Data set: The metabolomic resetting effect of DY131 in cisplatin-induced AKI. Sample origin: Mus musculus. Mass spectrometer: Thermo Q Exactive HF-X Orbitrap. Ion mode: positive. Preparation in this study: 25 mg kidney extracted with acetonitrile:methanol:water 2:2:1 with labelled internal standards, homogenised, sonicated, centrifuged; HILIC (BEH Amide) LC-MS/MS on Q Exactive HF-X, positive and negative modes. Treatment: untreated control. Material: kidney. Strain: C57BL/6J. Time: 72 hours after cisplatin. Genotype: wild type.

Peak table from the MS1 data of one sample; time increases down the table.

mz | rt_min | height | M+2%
446.1 | 6.65 | 3.9e4 | -
197.1 | 6.65 | 2.4e4 | -
275.2 | 6.66 | 3.2e5 | -
205.1 | 6.66 | 2.5e5 | -
247.1 | 6.66 | 2.5e5 | -
141.1 | 6.66 | 1.8e5 | -
187.1 | 6.66 | 1.7e5 | -
237.2 | 6.66 | 5.4e4 | -
341.1 | 6.68 | 2.5e5 | -
302.2 | 6.68 | 1.8e5 | -
137.1 | 6.68 | 1.6e5 | -
307.0 | 6.68 | 9.5e4 | -
202.1 | 6.68 | 7.2e4 | -
288.3 | 6.68 | 6.7e4 | -
177.0 | 6.68 | 6.0e4 | -
198.1 | 6.68 | 5.3e4 | -
164.1 | 6.68 | 4.5e4 | -
252.1 | 6.69 | 3.7e5 | -
218.1 | 6.69 | 2.8e5 | -
175.1 | 6.69 | 1.2e5 | -
115.1 | 6.69 | 1.1e5 | -
256.3 | 6.69 | 5.3e4 | -
165.1 | 6.71 | 2.2e5 | -
289.1 | 6.71 | 1.8e5 | -
311.1 | 6.71 | 9.5e4 | -
360.2 | 6.71 | 8.9e4 | -
230.1 | 6.71 | 2.9e4 | -
173.1 | 6.72 | 3.7e5 | -
127.1 | 6.72 | 1.8e5 | -
86.1 | 6.77 | 3.5e5 | -
140.0 | 6.77 | 2.8e5 | -
240.1 | 6.77 | 2.0e5 | -
483.2 | 6.79 | 3.3e5 | -
208.2 | 6.79 | 2.8e5 | -
284.1 | 6.79 | 2.7e5 | -
94.1 | 6.80 | 6.8e4 | -
88.0 | 6.85 | 3.6e5 | -
371.1 | 6.85 | 2.5e5 | -
173.1 | 6.85 | 2.1e5 | -
365.1 | 6.85 | 2.0e5 | -
307.0 | 6.85 | 2.0e5 | -
261.1 | 6.85 | 1.9e5 | -
91.1 | 6.85 | 1.5e5 | -
325.1 | 6.85 | 1.5e5 | -
155.1 | 6.85 | 1.1e5 | -
270.2 | 6.85 | 1.0e5 | -
127.1 | 6.85 | 7.7e4 | -
153.1 | 6.86 | 9.1e4 | -
98.1 | 6.86 | 6.4e4 | -
272.1 | 6.86 | 4.9e4 | -
360.2 | 6.86 | 4.5e4 | -
364.1 | 6.86 | 4.5e4 | -
213.1 | 6.88 | 1.7e5 | -
275.1 | 6.88 | 1.3e5 | -
214.1 | 6.88 | 1.2e5 | -
273.2 | 6.88 | 5.7e4 | -
329.2 | 6.88 | 5.3e4 | -
431.1 | 6.89 | 3.4e5 | -
113.1 | 6.89 | 2.3e5 | -
256.1 | 6.89 | 1.8e5 | -
470.1 | 6.89 | 1.6e5 | -
254.0 | 6.89 | 1.5e5 | -
251.1 | 6.89 | 1.0e5 | -
350.1 | 6.89 | 9.4e4 | -
300.2 | 6.89 | 8.2e4 | -
231.1 | 6.89 | 5.2e4 | -
375.2 | 6.89 | 4.3e4 | -
354.2 | 6.89 | 3.3e4 | -
232.1 | 6.91 | 1.7e5 | -
361.2 | 6.91 | 1.5e5 | -
303.2 | 6.91 | 1.2e5 | -
215.1 | 6.91 | 9.9e4 | -
115.1 | 6.91 | 9.3e4 | -
194.1 | 6.91 | 7.1e4 | -
164.1 | 6.91 | 6.0e4 | -
310.2 | 6.91 | 5.1e4 | -
74.1 | 6.91 | 3.3e4 | -
186.1 | 6.92 | 2.7e5 | -
201.0 | 6.92 | 6.5e4 | -
357.2 | 6.92 | 3.0e4 | -
288.1 | 6.94 | 2.6e5 | -
192.0 | 6.95 | 2.9e5 | -
356.1 | 6.95 | 5.9e4 | -
333.1 | 6.97 | 2.3e5 | -
261.1 | 6.97 | 2.2e5 | -
370.2 | 6.97 | 7.2e4 | -
209.2 | 6.97 | 6.8e4 | -
147.6 | 6.98 | 3.5e5 | -
808.1 | 6.98 | 2.5e5 | -
348.1 | 6.98 | 1.5e5 | -
89.1 | 6.98 | 1.3e5 | -
317.1 | 6.98 | 1.1e5 | -
268.1 | 6.98 | 8.3e4 | -
439.1 | 6.98 | 7.6e4 | -
307.1 | 6.98 | 7.1e4 | -
80.0 | 6.98 | 7.0e4 | -
107.1 | 6.98 | 5.1e4 | -
73.2 | 6.98 | 3.4e4 | -
239.1 | 7.00 | 8.1e4 | -
355.1 | 7.00 | 5.0e4 | -
82.1 | 7.00 | 3.4e4 | -
365.1 | 7.01 | 1.6e5 | -
288.3 | 7.01 | 1.1e5 | -
266.1 | 7.01 | 8.1e4 | -
225.2 | 7.03 | 1.9e5 | -
485.1 | 7.03 | 1.7e5 | -
388.2 | 7.03 | 1.2e5 | -
129.1 | 7.03 | 9.5e4 | -
115.1 | 7.03 | 5.9e4 | -
343.2 | 7.05 | 2.9e5 | -
381.1 | 7.05 | 9.0e4 | -
141.1 | 7.06 | 1.6e5 | -
375.1 | 7.06 | 3.2e4 | -
158.1 | 7.08 | 4.2e4 | -
439.1 | 7.09 | 1.9e5 | -
572.1 | 7.09 | 1.8e5 | -
275.2 | 7.09 | 1.5e5 | -
302.1 | 7.09 | 1.3e5 | -
283.1 | 7.09 | 1.2e5 | -
358.1 | 7.09 | 1.1e5 | -
615.3 | 7.09 | 7.3e4 | -
455.1 | 7.09 | 6.2e4 | -
271.1 | 7.09 | 4.8e4 | -
201.1 | 7.09 | 3.6e4 | -
272.1 | 7.09 | 3.4e4 | -
313.1 | 7.09 | 3.1e4 | -
274.1 | 7.09 | 3.1e4 | -
324.1 | 7.09 | 2.6e4 | -
285.1 | 7.11 | 3.6e5 | -
88.0 | 7.11 | 2.6e5 | -
303.1 | 7.11 | 1.8e5 | -
231.1 | 7.11 | 8.9e4 | -
345.1 | 7.11 | 4.9e4 | -
211.1 | 7.11 | 4.0e4 | -
441.2 | 7.11 | 4.0e4 | -
316.2 | 7.11 | 2.8e4 | -
297.1 | 7.11 | 2.7e4 | -
179.1 | 7.11 | 2.2e4 | -
81.0 | 7.11 | 2.1e4 | -
289.2 | 7.12 | 1.9e5 | -
161.1 | 7.12 | 9.0e4 | -
402.2 | 7.12 | 4.5e4 | -
383.2 | 7.14 | 5.0e4 | -
292.1 | 7.14 | 3.2e4 | -
256.1 | 7.15 | 2.8e5 | -
184.1 | 7.15 | 2.5e5 | -
264.1 | 7.15 | 2.1e5 | -
320.1 | 7.15 | 8.7e4 | -
202.1 | 7.15 | 5.0e4 | -
105.1 | 7.15 | 4.0e4 | -
98.1 | 7.17 | 3.2e5 | -
299.1 | 7.17 | 2.5e5 | -
326.1 | 7.17 | 1.6e5 | -
178.0 | 7.17 | 1.1e5 | -
172.1 | 7.17 | 1.1e5 | -
457.1 | 7.17 | 8.4e4 | -
185.1 | 7.17 | 8.3e4 | -
361.1 | 7.17 | 7.7e4 | -
210.1 | 7.17 | 7.6e4 | -
342.1 | 7.17 | 7.3e4 | -
223.1 | 7.17 | 5.0e4 | -
354.2 | 7.17 | 2.7e4 | -
312.1 | 7.17 | 1.5e4 | -
193.0 | 7.17 | 1.5e4 | -
189.1 | 7.19 | 1.6e5 | -
320.2 | 7.19 | 1.3e5 | -
225.2 | 7.19 | 1.3e5 | -
284.2 | 7.19 | 7.2e4 | -
618.1 | 7.19 | 4.8e4 | -
188.1 | 7.19 | 4.7e4 | -
214.1 | 7.19 | 3.1e4 | -
346.1 | 7.19 | 2.2e4 | -
352.1 | 7.19 | 1.6e4 | -
340.1 | 7.19 | 1.5e4 | -
206.1 | 7.20 | 3.1e5 | -
492.0 | 7.20 | 1.0e5 | -
263.1 | 7.20 | 8.9e4 | -
510.0 | 7.20 | 5.3e4 | -
139.1 | 7.20 | 5.1e4 | -
212.2 | 7.20 | 4.7e4 | -
319.1 | 7.20 | 3.4e4 | -
290.2 | 7.22 | 2.7e5 | -
288.2 | 7.22 | 8.7e4 | -
237.2 | 7.22 | 6.7e4 | -
370.2 | 7.22 | 4.0e4 | -
332.2 | 7.22 | 3.1e4 | -
341.2 | 7.22 | 2.1e4 | -
318.2 | 7.23 | 9.1e4 | -
783.2 | 7.23 | 4.5e4 | -
197.1 | 7.23 | 3.5e4 | -
272.1 | 7.23 | 3.2e4 | -
354.2 | 7.23 | 2.7e4 | -
340.2 | 7.23 | 1.6e4 | -
200.0 | 7.25 | 2.8e5 | -
270.1 | 7.25 | 9.8e4 | -
839.1 | 7.25 | 9.5e4 | -
408.1 | 7.25 | 3.6e4 | -
405.0 | 7.25 | 2.0e4 | -
273.2 | 7.26 | 1.1e5 | -
545.1 | 7.26 | 1.0e5 | -
232.1 | 7.26 | 6.3e4 | -
388.2 | 7.28 | 3.1e5 | -
428.0 | 7.28 | 2.8e5 | -
164.1 | 7.28 | 1.4e5 | -
544.1 | 7.28 | 1.2e5 | -
225.2 | 7.28 | 1.2e5 | -
217.0 | 7.28 | 1.0e5 | -
218.1 | 7.28 | 6.8e4 | -
289.1 | 7.28 | 5.8e4 | -
566.1 | 7.28 | 4.6e4 | -
527.1 | 7.28 | 3.2e4 | -
97.1 | 7.30 | 3.0e5 | -
109.1 | 7.30 | 1.2e5 | -
215.1 | 7.30 | 6.7e4 | -
298.1 | 7.30 | 5.9e4 | -
235.1 | 7.30 | 5.6e4 | -
108.1 | 7.30 | 5.5e4 | -
402.2 | 7.30 | 5.3e4 | -
291.2 | 7.31 | 6.7e4 | -
272.1 | 7.31 | 4.5e4 | -
93.1 | 7.31 | 3.0e4 | -
482.1 | 7.31 | 2.9e4 | -
309.1 | 7.33 | 2.6e5 | -
246.1 | 7.33 | 2.4e5 | -
319.1 | 7.33 | 2.1e5 | -
276.1 | 7.33 | 1.4e5 | -
331.1 | 7.33 | 1.2e5 | -
454.2 | 7.33 | 6.8e4 | -
180.1 | 7.33 | 2.9e4 | -
198.1 | 7.33 | 2.6e4 | -
265.1 | 7.33 | 1.7e4 | -
204.1 | 7.34 | 1.0e5 | -
332.2 | 7.34 | 9.1e4 | -
186.1 | 7.34 | 6.9e4 | -
374.2 | 7.34 | 6.4e4 | -
323.1 | 7.34 | 5.6e4 | -
210.1 | 7.34 | 4.8e4 | -
366.1 | 7.34 | 3.2e4 | -
306.1 | 7.36 | 1.4e5 | -
363.1 | 7.36 | 6.4e4 | -
373.1 | 7.36 | 5.8e4 | -
305.1 | 7.36 | 4.3e4 | -
486.0 | 7.36 | 3.2e4 | -
483.1 | 7.36 | 2.0e4 | -
395.1 | 7.37 | 2.6e4 | -
575.1 | 7.39 | 1.9e5 | -
347.1 | 7.39 | 1.4e5 | -
159.1 | 7.39 | 1.0e5 | -
295.1 | 7.39 | 9.7e4 | -
597.1 | 7.39 | 4.0e4 | -
582.1 | 7.40 | 2.3e5 | -
365.2 | 7.40 | 1.8e5 | -
191.1 | 7.40 | 1.2e5 | -
253.1 | 7.40 | 4.1e4 | -
325.2 | 7.40 | 2.0e4 | -
76.0 | 7.40 | 1.8e4 | -
275.1 | 7.42 | 2.7e5 | -
810.1 | 7.42 | 1.8e5 | -
342.1 | 7.42 | 3.4e4 | -
313.1 | 7.42 | 2.1e4 | -
500.1 | 7.44 | 2.5e5 | -
584.1 | 7.44 | 1.2e5 | -
518.1 | 7.44 | 4.0e4 | -
274.1 | 7.44 | 3.6e4 | -
327.1 | 7.45 | 1.2e5 | -
285.1 | 7.45 | 1.1e5 | -
389.2 | 7.47 | 3.1e5 | -
231.1 | 7.47 | 1.6e5 | -
271.1 | 7.47 | 1.4e5 | -
530.1 | 7.47 | 9.7e4 | -
244.1 | 7.47 | 3.5e4 | -
169.1 | 7.48 | 3.5e5 | -
234.1 | 7.48 | 1.7e5 | -
264.0 | 7.48 | 1.6e5 | -
412.1 | 7.48 | 1.6e5 | -
225.2 | 7.48 | 1.4e5 | -
559.1 | 7.48 | 1.2e5 | -
310.2 | 7.48 | 1.0e5 | -
485.1 | 7.48 | 1.0e5 | -
467.0 | 7.48 | 1.0e5 | -
915.2 | 7.48 | 9.3e4 | -
458.1 | 7.48 | 7.2e4 | -
292.1 | 7.48 | 5.1e4 | -
209.2 | 7.48 | 4.8e4 | -
370.1 | 7.50 | 3.6e5 | -
468.1 | 7.50 | 2.8e5 | -
695.1 | 7.50 | 2.7e5 | -
269.1 | 7.50 | 1.6e5 | -
450.1 | 7.50 | 6.0e4 | -
299.2 | 7.50 | 5.6e4 | -
300.2 | 7.50 | 5.5e4 | -
346.2 | 7.50 | 4.9e4 | -
380.1 | 7.50 | 4.9e4 | -
119.0 | 7.50 | 4.9e4 | -
115.1 | 7.50 | 3.8e4 | -
200.1 | 7.50 | 3.5e4 | -
347.2 | 7.51 | 3.5e5 | -
268.1 | 7.51 | 1.5e5 | -
153.1 | 7.51 | 9.9e4 | -
386.0 | 7.51 | 6.6e4 | -
284.2 | 7.51 | 6.0e4 | -
392.0 | 7.51 | 4.3e4 | -
419.3 | 7.53 | 2.7e4 | -
262.1 | 7.56 | 2.5e5 | -
126.1 | 7.56 | 2.3e5 | -
168.1 | 7.56 | 2.2e5 | -
405.0 | 7.56 | 1.3e5 | -
263.0 | 7.56 | 1.2e5 | -
587.8 | 7.56 | 9.2e4 | -
427.0 | 7.56 | 8.8e4 | -
257.0 | 7.56 | 8.8e4 | -
190.1 | 7.56 | 7.6e4 | -
256.3 | 7.56 | 6.3e4 | -
214.1 | 7.56 | 4.7e4 | -
422.0 | 7.56 | 4.0e4 | -
176.1 | 7.56 | 2.5e4 | -
341.1 | 7.58 | 2.1e5 | -
288.3 | 7.58 | 1.9e5 | -
587.3 | 7.58 | 1.7e5 | -
318.1 | 7.58 | 1.3e5 | -
807.2 | 7.58 | 7.0e4 | -
310.1 | 7.58 | 4.3e4 | -
734.1 | 7.58 | 2.5e4 | -
311.1 | 7.58 | 1.6e4 | -
351.2 | 7.59 | 1.7e5 | -
266.1 | 7.59 | 6.7e4 | -
322.2 | 7.59 | 3.3e4 | -
181.2 | 7.59 | 3.1e4 | -
207.2 | 7.59 | 2.1e4 | -
542.1 | 7.61 | 3.0e5 | -
208.2 | 7.61 | 3.0e5 | -
428.0 | 7.61 | 1.9e5 | -
524.1 | 7.61 | 1.5e5 | -
317.1 | 7.61 | 5.9e4 | -
221.1 | 7.61 | 4.3e4 | -
243.1 | 7.61 | 3.0e4 | -
408.2 | 7.61 | 2.8e4 | -
536.2 | 7.61 | 2.0e4 | -
304.1 | 7.61 | 1.7e4 | -
364.1 | 7.62 | 2.7e5 | -
219.1 | 7.62 | 1.3e5 | -
382.1 | 7.62 | 3.7e4 | -
409.2 | 7.62 | 2.8e4 | -
182.1 | 7.64 | 2.9e5 | -
232.1 | 7.64 | 6.9e4 | -
175.1 | 7.64 | 3.7e4 | -
295.1 | 7.64 | 2.8e4 | -
217.1 | 7.64 | 1.9e4 | -
256.3 | 7.65 | 5.8e4 | -
163.1 | 7.65 | 5.4e4 | -
199.0 | 7.65 | 3.2e4 | -
262.1 | 7.67 | 2.6e5 | -
375.1 | 7.67 | 1.6e5 | -
369.1 | 7.67 | 6.2e4 | -
842.1 | 7.67 | 6.1e4 | -
233.1 | 7.67 | 5.0e4 | -
200.1 | 7.67 | 4.7e4 | -
303.2 | 7.67 | 2.7e4 | -
196.0 | 7.68 | 9.6e4 | -
278.1 | 7.68 | 3.0e4 | -
246.1 | 7.70 | 2.5e5 | -
319.1 | 7.70 | 1.7e5 | -
298.2 | 7.70 | 1.2e5 | -
256.3 | 7.70 | 4.9e4 | -
191.1 | 7.70 | 2.7e4 | -
198.1 | 7.70 | 1.6e4 | -
420.2 | 7.72 | 1.2e5 | -
265.0 | 7.72 | 1.1e5 | -
210.0 | 7.72 | 4.6e4 | -
340.1 | 7.72 | 4.3e4 | -
302.1 | 7.72 | 4.1e4 | -
177.1 | 7.72 | 3.6e4 | -
283.1 | 7.72 | 1.9e4 | -
423.0 | 7.73 | 2.3e5 | -
511.1 | 7.73 | 1.5e5 | -
192.0 | 7.73 | 6.8e4 | -
289.2 | 7.73 | 6.6e4 | -
391.2 | 7.73 | 4.1e4 | -
419.3 | 7.73 | 3.8e4 | -
289.3 | 7.73 | 3.7e4 | -
85.1 | 7.73 | 3.2e4 | -
218.1 | 7.73 | 2.2e4 | -
189.0 | 7.73 | 2.1e4 | -
300.1 | 7.75 | 2.2e5 | -
486.0 | 7.75 | 1.9e5 | -
202.1 | 7.75 | 1.8e5 | -
465.1 | 7.75 | 1.0e5 | -
212.1 | 7.75 | 7.1e4 | -
327.1 | 7.75 | 5.3e4 | -
308.1 | 7.75 | 4.7e4 | -
605.1 | 7.75 | 3.9e4 | -
250.1 | 7.75 | 3.4e4 | -
230.1 | 7.75 | 2.8e4 | -
290.1 | 7.75 | 2.3e4 | -
213.1 | 7.75 | 2.1e4 | -
204.1 | 7.76 | 2.2e5 | -
186.1 | 7.76 | 1.1e5 | -
273.1 | 7.76 | 9.7e4 | -
275.1 | 7.76 | 3.0e4 | -
151.1 | 7.76 | 2.8e4 | -
